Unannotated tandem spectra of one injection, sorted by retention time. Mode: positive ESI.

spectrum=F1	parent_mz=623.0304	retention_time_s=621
MZ;relative abundance
168.0033;11
300.3253;37
301.3270;12
331.9518;12
351.9612;15
393.9687;18
455.9836;12
457.9763;12
475.9920;15
477.9915;33
540.0048;77
558.0098;22
620.7048;100
623.0311;71
//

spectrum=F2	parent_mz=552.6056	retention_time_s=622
MZ;relative abundance
268.2994;8
272.2950;4
282.3197;5
296.3301;49
297.3309;5
298.3448;4
300.3230;5
301.3280;4
356.3822;24
357.3875;7
534.5939;8
550.5848;29
550.6234;58
552.6053;100
//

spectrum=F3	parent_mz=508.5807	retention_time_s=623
MZ;relative abundance
138.0623;1
206.9974;1
235.1768;1
256.3025;3
257.3067;1
284.3238;2
285.3094;1
338.3742;8
339.3775;3
356.3867;63
357.3891;7
459.9803;1
506.5711;2
508.5782;100
//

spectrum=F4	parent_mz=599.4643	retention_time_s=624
MZ;relative abundance
123.0904;3
151.1129;3
154.0502;5
157.0979;3
177.1297;3
282.2983;3
300.3047;3
334.1577;3
356.3833;5
357.3882;13
438.4587;4
521.3511;4
559.4023;4
599.4662;100
//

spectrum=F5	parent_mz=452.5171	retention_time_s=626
MZ;relative abundance
139.1196;5
200.2300;5
227.9030;4
237.8910;5
240.2742;4
285.3289;4
300.3261;17
307.1505;4
326.3166;4
336.7745;4
452.5170;100
//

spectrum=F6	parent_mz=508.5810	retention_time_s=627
MZ;relative abundance
166.9904;1
256.2967;5
282.3206;1
284.3380;2
315.1875;1
338.3754;4
339.3786;1
340.3814;1
356.3880;46
357.3847;8
358.4005;1
479.4092;1
506.5544;3
508.5789;100
//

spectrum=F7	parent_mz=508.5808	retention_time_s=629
MZ;relative abundance
97.0578;1
184.1355;1
205.1163;1
237.1058;1
240.2705;2
256.2986;3
284.3300;4
338.3777;7
339.3781;3
356.3879;52
357.3893;12
505.2808;1
506.5482;1
508.5799;100
//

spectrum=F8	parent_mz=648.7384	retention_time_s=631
MZ;relative abundance
161.0227;6
184.0739;4
207.1852;6
241.1145;6
300.2855;4
328.3528;5
646.7235;4
648.7383;100
//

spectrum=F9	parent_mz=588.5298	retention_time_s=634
MZ;relative abundance
124.0900;8
194.1900;8
222.1080;9
231.0356;8
235.1270;7
243.2044;7
284.3405;19
336.9984;8
558.0167;14
572.5710;9
588.5344;100
//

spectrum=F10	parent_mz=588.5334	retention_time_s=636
MZ;relative abundance
108.0540;26
235.0792;24
296.3263;29
319.1885;34
480.3548;27
549.2910;28
585.5793;26
586.4504;23
588.5281;100
//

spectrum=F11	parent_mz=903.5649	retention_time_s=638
MZ;relative abundance
460.2225;16
492.2485;21
519.2335;23
520.2452;93
521.2495;37
548.2784;18
575.2584;18
593.2807;11
606.2830;79
607.2870;28
635.2855;19
886.5595;22
887.5599;11
903.5638;100
//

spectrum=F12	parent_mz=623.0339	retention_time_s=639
MZ;relative abundance
289.9388;7
300.3252;39
301.3294;8
393.9777;9
413.9751;9
415.9683;11
455.9846;9
475.9906;10
477.9891;34
495.9953;7
540.0090;47
558.0109;19
620.7041;100
623.0302;56
//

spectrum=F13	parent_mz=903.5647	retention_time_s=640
MZ;relative abundance
460.2250;15
492.2521;27
505.2237;12
519.2350;40
520.2460;98
521.2479;32
548.2762;15
575.2631;13
593.2787;16
606.2813;95
607.2860;30
635.2859;13
886.5645;18
903.5667;100
//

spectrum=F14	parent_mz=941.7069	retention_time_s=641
MZ;relative abundance
335.2210;18
461.3634;15
541.3825;16
701.4916;23
765.5268;50
766.5314;30
835.6055;54
836.6087;23
837.6244;17
853.6136;100
854.6205;41
855.6284;17
923.6978;21
924.7067;15
//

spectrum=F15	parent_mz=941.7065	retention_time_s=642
MZ;relative abundance
335.2210;25
461.3537;17
684.4951;25
701.4952;39
702.5016;21
713.4958;18
740.5872;25
765.5287;50
835.6108;43
836.6190;21
853.6130;100
854.6177;42
923.7080;19
941.7034;23
//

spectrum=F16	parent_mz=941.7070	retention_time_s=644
MZ;relative abundance
317.2115;40
335.2231;44
449.2832;25
461.3604;27
629.4822;23
701.4997;35
724.5245;34
741.5258;32
765.5230;27
835.6074;27
836.6096;25
853.6204;100
854.6210;63
941.6973;34
//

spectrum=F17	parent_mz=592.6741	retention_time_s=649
MZ;relative abundance
272.2983;1
284.3299;1
303.1934;1
338.3741;2
339.3769;1
340.3659;1
340.3937;2
341.3961;1
356.3130;1
356.3878;14
357.3845;1
590.5800;1
590.6590;5
592.6736;100
//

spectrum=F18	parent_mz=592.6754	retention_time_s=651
MZ;relative abundance
254.2880;1
272.3009;1
284.3277;2
310.3125;1
338.3633;1
340.3905;2
341.3944;1
356.3889;11
357.3882;2
590.6567;5
592.6725;100
//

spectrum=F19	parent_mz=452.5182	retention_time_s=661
MZ;relative abundance
149.0257;4
192.1565;4
200.2330;4
211.0868;5
282.3153;11
284.3338;7
300.3296;12
319.2607;4
393.1831;4
452.5171;100
//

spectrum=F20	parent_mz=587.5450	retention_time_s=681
MZ;relative abundance
270.3107;6
311.1563;5
340.3958;5
352.1942;6
410.4406;6
544.0039;5
587.5455;100
//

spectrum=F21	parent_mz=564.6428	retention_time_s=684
MZ;relative abundance
281.2946;4
282.2790;24
283.2837;4
284.3258;2
299.3036;7
309.3233;4
310.3096;28
311.3084;4
312.3642;2
327.3018;1
327.3384;6
328.3422;1
561.4166;1
564.6422;100
//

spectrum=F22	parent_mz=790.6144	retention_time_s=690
MZ;relative abundance
184.0744;34
201.1038;5
217.0786;5
402.2529;5
420.2731;29
421.2667;10
445.2853;5
705.3246;5
722.6288;100
723.5482;5
723.6423;50
724.6125;6
724.6492;11
//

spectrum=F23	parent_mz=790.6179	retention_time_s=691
MZ;relative abundance
109.0654;5
125.0958;7
151.0421;6
184.0460;5
184.0722;37
420.2630;15
421.2681;14
459.1988;6
605.3557;6
722.6270;100
723.6307;51
724.6248;28
752.9383;4
//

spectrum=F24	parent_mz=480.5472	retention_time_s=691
MZ;relative abundance
95.0948;4
190.9327;4
200.2166;5
227.0464;4
228.2422;8
256.2596;4
256.2960;13
282.3205;4
284.2979;4
284.3347;4
285.2999;4
299.3174;4
477.2360;3
480.5472;100
//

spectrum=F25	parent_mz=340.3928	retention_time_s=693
MZ;relative abundance
97.1108;4
277.1552;4
340.3926;100
//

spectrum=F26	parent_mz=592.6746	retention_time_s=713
MZ;relative abundance
219.1351;1
272.2941;1
282.2737;1
283.3260;1
284.3322;2
309.3252;1
310.2885;1
338.3724;2
340.3973;2
356.3275;1
356.3860;16
357.3944;4
590.6598;5
592.6729;100
//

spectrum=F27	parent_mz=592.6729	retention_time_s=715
MZ;relative abundance
97.1062;1
284.3246;1
312.3225;1
338.3771;1
340.3960;3
341.3805;1
356.3858;15
357.4020;3
358.3420;1
384.1714;1
440.0028;1
590.4102;1
590.6615;4
592.6738;100
//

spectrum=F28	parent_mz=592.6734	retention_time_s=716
MZ;relative abundance
151.9883;1
272.3056;1
284.3272;1
285.3278;1
310.3485;1
338.3766;1
340.3895;1
341.4143;1
354.3828;1
356.3863;17
357.3948;4
590.6050;1
590.6620;5
592.6729;100
//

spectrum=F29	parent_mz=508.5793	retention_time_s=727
MZ;relative abundance
135.0048;1
170.0747;1
203.0537;1
253.2644;1
256.2980;4
272.2219;1
284.3314;3
285.3279;1
300.3158;1
338.3874;2
356.3930;12
357.3935;4
506.5457;1
508.5798;100
//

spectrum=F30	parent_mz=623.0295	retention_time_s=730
MZ;relative abundance
289.9447;10
331.9539;9
351.9572;11
393.9694;21
413.9774;19
415.9730;13
455.9858;20
475.9919;16
477.9878;38
540.0031;100
541.0066;14
558.0203;33
620.7047;36
623.0337;95
//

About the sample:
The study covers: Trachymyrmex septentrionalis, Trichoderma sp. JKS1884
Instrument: maXis
Sample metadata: time: day 0; material: fungus garden; treatment: Trichoderma sp. JKS1884; extract: dichloromethane:methanol 2:1
Data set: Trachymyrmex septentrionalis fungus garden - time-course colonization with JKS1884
